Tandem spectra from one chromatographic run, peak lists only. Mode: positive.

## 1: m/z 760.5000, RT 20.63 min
133.0858	0.130
171.1376	0.226
177.1118	0.032
184.0730	1.000
199.1692	0.027
227.2000	0.227
309.2781	0.127

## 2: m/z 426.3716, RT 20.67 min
157.1577	0.028
163.1082	0.026
205.1967	0.038
241.2640	0.094
247.2907	0.116
255.2923	0.105
269.2086	0.148
283.3120	0.307
287.2589	0.028
297.3206	0.172
304.3571	0.106
311.3515	0.155
324.3783	0.054
328.3800	0.026
352.3402	0.037
363.3796	0.356
366.3393	0.071
367.3912	1.000
368.3686	0.157
370.2708	0.051
381.4380	0.292
385.4504	0.026
390.3727	0.042
391.4352	0.052
398.4656	0.026
407.6944	0.075
408.4858	0.515
409.4408	0.783

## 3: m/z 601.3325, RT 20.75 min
209.9945	0.040
335.2568	0.043
415.3958	0.041
416.4738	0.049
441.2006	0.037
447.4408	0.035
488.5530	0.281
503.7065	0.049
509.4583	0.049
517.5242	0.063
520.6960	0.035
527.5099	0.053
537.9030	0.035
538.7791	0.040
539.9488	0.056
541.7302	0.085
543.5389	0.057
556.6262	0.091
557.7246	0.033
563.6945	0.039
565.5355	0.117
569.6066	0.036
573.6318	0.037
583.4281	0.707
584.6837	1.000
590.1861	0.244
592.8956	0.163
593.6847	0.099

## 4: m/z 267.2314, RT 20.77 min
95.0856	0.688
97.1012	0.211
109.0648	0.118
109.1011	0.520
111.1168	0.168
113.0597	0.477
121.1012	0.111
123.0804	0.147
123.1168	0.515
137.0959	0.161
137.1323	0.926
141.0909	0.537
147.1170	0.105
151.1116	0.203
151.1479	0.403
155.1064	0.129
161.1323	0.117
165.1272	0.506
165.1637	0.200
179.1428	0.458
183.1377	0.820
193.1584	0.202
197.1536	0.118
210.1849	0.189
221.2260	0.262
231.2104	0.249
249.2208	0.963
267.2292	1.000

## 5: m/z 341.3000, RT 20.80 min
135.1210	0.553
137.1351	1.000
183.2340	0.655
220.1967	0.595
225.2099	0.610
300.3336	0.530

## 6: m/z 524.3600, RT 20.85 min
184.1306	0.165
185.0778	0.065
186.1252	0.032
463.3899	0.085
489.5798	0.026
504.5838	0.040
505.5515	0.166
506.5192	1.000
507.4544	0.068

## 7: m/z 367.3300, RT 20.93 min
95.1190	0.276
105.1347	0.107
121.1646	0.093
123.1516	0.271
151.1214	0.113
172.1181	0.089
191.2462	0.167
210.0427	0.074
245.2881	1.000
259.1984	0.087
348.7712	0.076

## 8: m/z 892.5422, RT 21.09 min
229.2183	0.093
271.1812	0.495
283.3065	0.118
309.3494	0.081
343.3763	0.046
385.2603	0.165
397.3531	0.043
457.4870	0.082
499.2090	0.073
544.5419	0.076
571.6160	0.061
573.5885	0.052
591.5494	0.039
635.6942	0.065
661.5903	0.041
679.5765	1.000
687.6281	0.051
707.7910	0.044
709.9084	0.037
734.6840	0.048
801.7742	0.068
805.7990	0.071
840.5481	0.039
843.6290	0.270
855.1857	0.045
862.2770	0.037
874.8829	0.109
875.8939	0.256

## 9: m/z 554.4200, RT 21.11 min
255.3062	0.173
413.4288	0.023
511.4359	0.153
537.5073	1.000
538.3704	0.046

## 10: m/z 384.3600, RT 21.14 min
145.1530	0.021
146.0379	0.038
175.1929	0.100
227.2701	0.115
255.3029	0.132
259.1886	0.025
271.2235	0.058
273.2263	0.041
307.3430	0.021
318.3530	0.056
324.2740	0.049
326.3407	0.043
328.2523	0.056
337.6672	0.047
339.4201	0.318
343.3954	0.034
349.3747	0.050
353.4167	0.049
366.4169	1.000
367.4444	0.562

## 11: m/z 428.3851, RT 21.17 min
195.2500	0.032
209.0988	0.052
269.2065	0.069
270.2719	0.115
285.2497	0.794
287.3564	0.046
291.2608	0.029
302.2446	0.034
314.3802	0.046
315.3298	0.039
316.3481	0.092
319.0225	0.312
324.8426	0.042
341.3542	0.056
342.2163	0.031
365.4405	0.441
369.4548	0.028
371.3662	0.029
372.4567	0.118
381.6623	0.036
383.4460	1.000
384.1913	0.037
386.3675	0.042
393.4818	0.057
396.4637	0.031
410.4630	0.695
411.3916	0.494
420.0929	0.031

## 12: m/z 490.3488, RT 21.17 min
115.0757	0.037
127.0724	0.051
140.1433	0.418
213.1845	0.107
239.1977	0.219
255.2317	0.036
256.2352	0.071
265.2138	0.060
266.2087	0.184
351.3229	1.000
377.3382	0.221
378.3334	0.525
431.3487	0.028
472.3835	0.027

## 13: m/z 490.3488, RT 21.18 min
115.1402	0.059
257.2378	0.048
280.7475	0.048
301.3527	0.137
309.2861	0.049
321.3213	0.049
347.4253	0.057
352.3758	0.165
401.4719	0.048
409.4909	0.080
413.4255	0.205
416.4656	0.056
417.5104	0.086
419.2482	0.054
427.4135	0.225
430.4447	0.106
431.5230	0.154
433.5132	0.082
434.3800	0.203
439.5218	0.054
444.4820	0.061
445.4562	0.365
447.5208	0.070
455.4815	0.136
471.5732	0.294
472.5459	0.899
473.5531	1.000
481.3810	0.084

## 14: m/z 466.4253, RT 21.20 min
195.1986	0.156
209.2600	0.032
211.1736	0.031
266.2440	0.032
272.3418	0.041
281.2021	0.050
329.7553	0.031
349.3559	0.041
353.4323	0.042
361.4196	0.078
367.4307	0.056
403.4947	0.175
405.4939	0.033
406.4399	0.073
408.3908	0.060
409.4095	0.063
410.3511	0.119
411.3359	0.035
430.5076	0.121
431.4999	0.330
432.5157	0.033
434.5127	0.049
435.5009	0.030
438.4221	0.031
448.4805	0.967
449.4138	1.000
457.2878	0.063
457.9778	0.196

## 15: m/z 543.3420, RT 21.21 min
97.9765	0.022
162.1958	0.022
194.1905	0.021
212.1889	0.021
215.1273	0.872
216.1307	0.119
282.8359	0.022
283.2629	1.000
284.2664	0.169
285.9911	0.020
309.1107	0.022

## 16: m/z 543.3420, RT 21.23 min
215.1905	0.507
216.1711	0.079
260.3118	0.058
283.3489	1.000
284.3315	0.311
285.7760	0.033
349.3974	0.053
425.4368	0.060
441.5291	0.035
456.3859	0.036
460.9310	0.041
462.5019	0.041
467.4744	0.050
480.5175	0.070
482.4678	0.035
483.5490	0.063
484.6597	0.052
485.3756	0.037
487.4447	0.036
497.5343	0.046
499.5751	0.039
507.6522	0.042
511.5413	0.062
524.4997	0.055
525.5323	0.403
526.6143	0.167
532.0988	0.043
534.8318	0.091

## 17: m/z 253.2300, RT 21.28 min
136.1280	0.086
161.1964	0.082
195.2199	1.000
211.1534	0.586
211.7855	0.101
221.9694	0.089

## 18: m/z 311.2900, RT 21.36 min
69.0801	0.064
123.1529	0.212
125.1502	0.150
127.1131	0.156
135.0839	0.348
137.1538	0.253
139.1675	0.066
141.1330	0.069
149.1272	0.181
151.1641	1.000
177.2091	0.321
191.2317	0.529
205.2240	0.207
237.2285	0.138
276.2995	0.084
279.3053	0.121

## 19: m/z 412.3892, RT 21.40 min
140.9037	0.021
269.2520	0.248
277.3450	0.032
281.2992	0.023
301.3732	0.026
305.2993	0.049
324.3384	0.053
337.3741	0.034
339.3967	0.029
341.3282	0.029
353.4105	0.030
354.4084	0.070
395.4359	1.000
403.3805	0.039

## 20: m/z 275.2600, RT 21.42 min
109.1012	0.034
111.1170	0.049
121.0282	0.027
121.1011	0.027
135.0803	0.079
135.1165	0.041
149.0596	0.407
149.0960	0.028
149.1325	0.023
151.0752	0.038
153.1268	0.024
163.1118	0.032
165.0910	0.023
173.0961	0.028
177.0907	0.117
187.1113	0.028
189.1269	0.021
191.1064	1.000
191.1770	0.028
201.1268	0.025
205.1221	0.070
219.1374	0.038
257.1895	0.091

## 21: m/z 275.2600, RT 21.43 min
89.1187	0.241
107.0980	1.000
135.1738	0.069
149.1041	0.106
151.1087	0.036
189.2453	0.050
191.2337	0.700
247.2410	0.021
257.2977	0.336
258.1896	0.036

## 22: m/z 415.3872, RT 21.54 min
195.2497	0.037
211.2137	0.095
225.2346	0.040
287.3092	0.038
289.3201	0.075
293.2854	0.185
303.3013	0.054
327.1423	0.091
341.4041	0.042
351.8277	0.128
353.2697	0.104
353.9479	0.036
359.3473	0.217
380.6621	0.052
383.3637	0.040
397.4625	1.000
398.4435	0.252

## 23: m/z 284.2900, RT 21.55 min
99.0909	0.166
112.1370	0.221
123.1153	0.440
134.9280	0.168
224.2592	0.315
225.2679	0.328
239.1985	0.452
240.2806	1.000
241.2372	0.364
256.3173	0.578

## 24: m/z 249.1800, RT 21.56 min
121.1505	0.026
135.1489	0.278
149.1829	0.122
161.1842	0.030
163.2144	0.075
175.1797	0.321
176.1489	0.034
177.1664	0.032
193.2304	0.417
203.2417	0.044
231.2827	1.000
232.1652	0.062

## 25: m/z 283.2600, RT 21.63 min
121.0972	0.041
127.1242	0.024
129.0658	0.034
139.1788	0.022
151.1292	0.038
153.1527	0.030
163.2108	0.076
165.2092	0.027
177.1979	0.066
181.2003	0.060
199.2153	0.029
223.2199	0.043
225.2877	0.029
226.2862	0.020
265.2841	1.000
266.2515	0.048

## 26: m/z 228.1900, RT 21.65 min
109.1080	0.025
151.1711	0.030
193.1855	0.900
193.9496	0.022
211.2532	1.000

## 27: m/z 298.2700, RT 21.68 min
123.1073	0.668
214.2273	0.720
226.2314	0.616
231.2089	0.822
241.0781	0.557
269.3357	1.000

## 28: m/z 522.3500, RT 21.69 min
184.1498	0.209
364.3900	0.037
477.4922	0.154
487.4317	0.021
504.5375	1.000
505.5007	0.040

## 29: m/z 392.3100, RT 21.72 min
149.0852	0.023
164.1154	0.047
192.2129	0.047
206.1520	0.023
207.2260	0.027
220.2674	0.108
221.2666	0.183
222.2658	0.070
238.2184	0.046
250.2407	0.386
250.9427	0.046
261.3044	0.085
262.2714	0.759
263.1648	0.058
264.3171	0.062
276.3042	0.087
280.3263	0.022
290.3151	0.048
347.3612	0.110
373.4401	0.028
374.4453	1.000
375.4482	0.149

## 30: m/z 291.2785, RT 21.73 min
121.1601	0.121
135.1248	0.256
137.1176	0.959
141.1714	0.160
149.0924	0.731
151.1714	0.856
151.9542	0.132
153.0501	0.110
165.1980	0.690
192.1871	0.159
193.2266	1.000
217.1535	0.329
218.0447	0.283
248.2854	0.111
263.2302	0.331

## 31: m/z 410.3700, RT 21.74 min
228.2632	0.033
238.2089	0.051
239.2961	0.056
279.3399	0.048
280.2624	0.079
281.1988	0.039
286.3221	0.026
288.3226	0.036
309.3076	0.056
323.3063	0.032
336.3918	0.075
337.6733	0.055
338.9253	0.053
350.4071	0.081
353.3468	0.081
365.4337	0.247
369.3401	0.026
376.4404	0.024
381.7956	0.024
390.8903	0.022
392.4803	1.000
393.4772	0.338
395.6762	0.055

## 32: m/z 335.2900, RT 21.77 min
95.1191	0.507
123.1605	1.000
151.1835	0.544
181.2023	0.219
195.2382	0.471
207.1934	0.508
209.2651	0.494
237.2974	0.640
247.3023	0.219
251.3024	0.849
261.3201	0.356
279.3394	0.766
307.3793	0.655

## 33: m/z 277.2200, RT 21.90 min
69.0554	0.032
71.0117	0.077
105.1413	0.030
123.0863	0.185
135.1720	0.441
149.1636	0.369
150.0056	0.039
151.1506	1.000
163.1618	0.245
163.8587	0.033
165.1898	0.187
167.1518	0.042
175.1863	0.693
176.0695	0.096
193.2259	0.549
194.1321	0.035
203.2473	0.791
204.0350	0.039
206.1709	0.061
219.2587	0.324
221.2766	0.626
235.2986	0.255
249.2461	0.097
260.1795	0.212

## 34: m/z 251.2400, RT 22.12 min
71.1051	0.024
121.0873	0.027
123.1622	0.128
125.1608	0.069
137.1499	0.102
153.1744	0.054
155.1898	0.021
163.1815	0.055
165.1768	0.035
167.1689	0.275
167.9168	0.022
177.1510	0.058
179.2311	0.055
191.2296	0.060
194.2203	0.052
233.2906	1.000
234.1249	0.077

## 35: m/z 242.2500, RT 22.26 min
60.0811	0.167
99.0897	0.236
109.8472	0.215
128.0005	1.000
136.1542	0.761
141.1114	0.459
142.1384	0.265
158.1972	0.355
168.2105	0.132
179.1250	0.364
196.1849	0.285
201.0688	0.465
226.0298	0.226

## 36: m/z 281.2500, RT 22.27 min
95.1043	0.022
111.1375	0.041
125.1181	0.027
127.1556	0.027
137.1635	0.087
141.0486	0.055
155.2016	0.052
165.2074	0.091
169.1662	0.075
197.1706	0.117
205.2433	0.029
207.2206	0.139
211.2455	0.100
245.3028	0.206
246.3095	0.193
263.3197	1.000
264.3007	0.419
264.9584	0.028

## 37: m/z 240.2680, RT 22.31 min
70.9808	0.031
123.9197	0.066
134.1747	0.043
164.1772	0.022
184.0370	0.033
195.2224	0.029
199.9910	0.025
222.2597	1.000

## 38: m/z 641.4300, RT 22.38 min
337.8168	0.024
470.0564	0.020
503.5869	0.028
583.3356	0.046
585.6063	0.030
596.6840	0.069
623.7190	0.084
624.6370	0.065
633.1772	1.000

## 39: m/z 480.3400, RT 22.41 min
181.1152	0.055
240.2225	0.074
419.5063	0.021
462.4990	0.300
463.5626	1.000

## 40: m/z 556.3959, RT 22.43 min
104.1070	1.000
184.0730	0.210
556.3964	0.444

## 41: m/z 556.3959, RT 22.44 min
184.0905	0.087
283.3378	0.063
371.4082	0.257
397.4232	0.075
415.7532	0.071
427.3874	0.088
435.8616	0.107
453.4037	0.075
457.5414	0.070
470.0465	0.062
470.7546	0.071
479.5742	0.170
492.5886	0.098
493.5315	0.364
496.4176	0.218
497.4691	0.420
498.5097	0.244
500.5189	0.099
510.6158	0.171
511.5908	0.353
513.5308	0.517
520.6377	0.090
521.6216	0.141
524.4948	0.117
537.5771	0.157
538.5777	1.000
539.5147	0.890
547.9003	0.240

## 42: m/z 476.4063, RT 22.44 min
209.1507	0.033
235.1664	0.020
275.1976	0.013
321.2759	0.023
347.2915	0.007
364.2817	0.331
365.2848	0.077
476.4067	1.000

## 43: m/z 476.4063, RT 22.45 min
208.0965	0.328
210.2192	0.452
308.3770	0.722
355.3887	0.189
366.3618	1.000
375.7452	0.310
387.6721	0.167
393.4612	0.177
394.4183	0.194
415.4903	0.328
419.4912	0.656
421.4893	0.752
430.2992	0.147
433.4303	0.430
434.4259	0.456
435.4095	0.180
441.4822	0.597
444.7776	0.178
446.1946	0.199
460.4451	0.860
461.5225	0.191

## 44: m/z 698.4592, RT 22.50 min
515.5420	0.022
599.7111	0.034
600.6980	0.028
611.6559	0.029
621.6407	0.060
638.4911	0.026
639.5142	0.099
640.6244	0.028
642.4286	0.026
648.6718	0.202
649.6082	1.000
650.5014	0.030
663.6035	0.035
664.6890	0.891
666.5740	0.543
680.7554	0.049
681.6071	0.036

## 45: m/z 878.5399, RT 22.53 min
327.4070	0.112
438.4991	0.127
439.5030	0.180
440.5107	0.334
441.4910	0.323
530.5349	0.113
589.9392	0.121
594.6980	0.126
615.3517	0.151
619.0312	0.127
679.7247	0.123
690.6145	0.116
697.5321	0.161
738.0806	0.112
782.5153	0.157
791.8430	0.328
801.4222	0.171
815.8281	0.250
816.8622	0.200
817.8691	0.415
818.6487	0.272
835.6481	0.143
842.8239	0.137
843.8458	0.148
846.7574	0.163
860.0706	0.235
860.8610	0.627
861.8087	1.000

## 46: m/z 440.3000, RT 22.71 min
108.9695	0.023
128.9816	0.019
266.2837	0.653
267.2874	0.411
268.2906	0.931
284.2942	0.280
285.2980	0.206
286.3009	0.577
351.0582	0.022
365.2634	0.054
366.2671	0.168
375.3277	0.021
384.1459	0.045
422.2935	0.810
440.3046	1.000

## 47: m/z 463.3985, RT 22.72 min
98.0966	0.010
140.1070	0.031
197.1508	0.092
279.2289	0.013
309.2761	0.184
351.2742	0.489
391.3544	0.023
405.3338	0.015
419.2462	0.014
420.2545	0.018
463.4003	1.000

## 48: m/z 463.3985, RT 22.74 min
351.3936	1.000
352.3424	0.025
402.3229	0.023
417.4200	0.026
418.4428	0.068
419.3985	0.053
420.3789	0.031
444.5272	0.022
445.5028	0.133
446.3997	0.038

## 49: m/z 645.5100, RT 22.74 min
140.1069	0.012
140.1433	0.009
154.1222	0.016
156.1381	0.021
377.2536	0.057
378.2577	0.062
379.2646	0.017
403.2688	0.011
404.2693	0.013
421.3384	0.016
443.3376	0.016
446.3174	0.021
447.3223	0.016
475.3978	0.023
477.3232	0.011
489.3776	0.083
490.3831	0.207
491.3883	0.132
515.3952	0.017
516.3977	0.034
532.3834	0.103
533.3868	0.236
542.4542	0.011
555.4614	0.098
559.4467	0.014
572.4550	0.009
573.4683	0.011
645.5123	1.000

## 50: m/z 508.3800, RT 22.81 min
104.1403	0.709
181.1502	0.033
184.1750	0.050
283.2711	0.030
367.4384	1.000
368.4525	0.035
396.4456	0.169
406.4153	0.297
421.4289	0.164
423.4637	0.023
448.4886	0.058
452.5003	0.051
463.5518	0.141
464.4489	0.035
472.5517	0.022
476.5697	0.058
489.7545	0.055
490.5495	0.535
491.4843	0.687
499.9221	0.037

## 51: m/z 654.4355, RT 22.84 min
90.0168	0.047
100.1121	0.063
104.0691	0.045
125.8766	0.051
133.0859	0.048
135.0803	0.665
173.0953	0.170
184.0731	0.928
185.0767	0.181
186.0787	0.158
253.1438	0.106
260.7062	0.047
265.2563	0.048
285.1484	0.534
309.1428	0.050
309.2039	0.129
341.2107	1.000
354.8413	0.063
409.7184	0.057
427.1132	0.059
438.4491	0.049

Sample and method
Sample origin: Homo sapiens
Instrument: LTQ Orbitrap Velos
Time: 0 h
Treatment: mock infection
Method: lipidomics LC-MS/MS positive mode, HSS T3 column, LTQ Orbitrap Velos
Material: primary human airway epithelial cells
Dataset: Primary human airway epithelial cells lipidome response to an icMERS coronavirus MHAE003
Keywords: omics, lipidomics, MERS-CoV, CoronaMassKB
